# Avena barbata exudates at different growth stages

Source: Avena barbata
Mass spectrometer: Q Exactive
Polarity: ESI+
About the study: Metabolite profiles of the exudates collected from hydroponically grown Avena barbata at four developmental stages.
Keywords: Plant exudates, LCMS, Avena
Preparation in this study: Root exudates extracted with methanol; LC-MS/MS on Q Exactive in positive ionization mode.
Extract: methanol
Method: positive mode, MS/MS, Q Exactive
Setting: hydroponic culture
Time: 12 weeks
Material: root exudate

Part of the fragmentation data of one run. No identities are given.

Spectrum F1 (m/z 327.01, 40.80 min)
strong (>30%): 251.0011 174.9929 98.9851
weak (<5%): 327.0101

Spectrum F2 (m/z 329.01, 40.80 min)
strong (>30%): 174.9930 98.9851
medium (5-30%): 252.9981 251.0010 176.9899
weak (<5%): 329.0065

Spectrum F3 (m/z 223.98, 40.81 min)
strong (>30%): 177.0554 149.0240
medium (5-30%): 223.9778 184.8898 80.8781

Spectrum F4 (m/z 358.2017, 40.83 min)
strong (>30%): 358.2025 191.1073
medium (5-30%): 192.1107 161.0968
weak (<5%): 149.0241 135.0808 91.0552

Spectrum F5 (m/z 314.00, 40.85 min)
strong (>30%): 272.9708 149.0240 91.0552
medium (5-30%): 205.0867 150.0269 92.0585

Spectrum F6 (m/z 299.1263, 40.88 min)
strong (>30%): 187.0019 130.9392
medium (5-30%): 243.0649 153.0145

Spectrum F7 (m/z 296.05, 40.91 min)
strong (>30%): 269.0357 250.9890 184.0202
medium (5-30%): 241.9893 240.0830 223.9772
weak (<5%): 88.0764

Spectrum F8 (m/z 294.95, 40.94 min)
strong (>30%): 294.9529 250.9889
medium (5-30%): 269.0360 184.0204 157.0506
weak (<5%): 241.9892 240.0839 223.9788 203.0917 88.0766

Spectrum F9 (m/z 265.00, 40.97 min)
strong (>30%): 256.0041 241.9884 223.9777

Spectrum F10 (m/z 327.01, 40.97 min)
strong (>30%): 174.9930 98.9851
medium (5-30%): 251.0012
weak (<5%): 327.0089

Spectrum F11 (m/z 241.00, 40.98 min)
strong (>30%): 232.0042 223.9781 213.9933
medium (5-30%): 209.0601 195.1234 73.9191 58.9074

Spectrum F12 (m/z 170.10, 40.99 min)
strong (>30%): 170.0972 89.0719
medium (5-30%): 72.0455
weak (<5%): 92.0504 83.0863
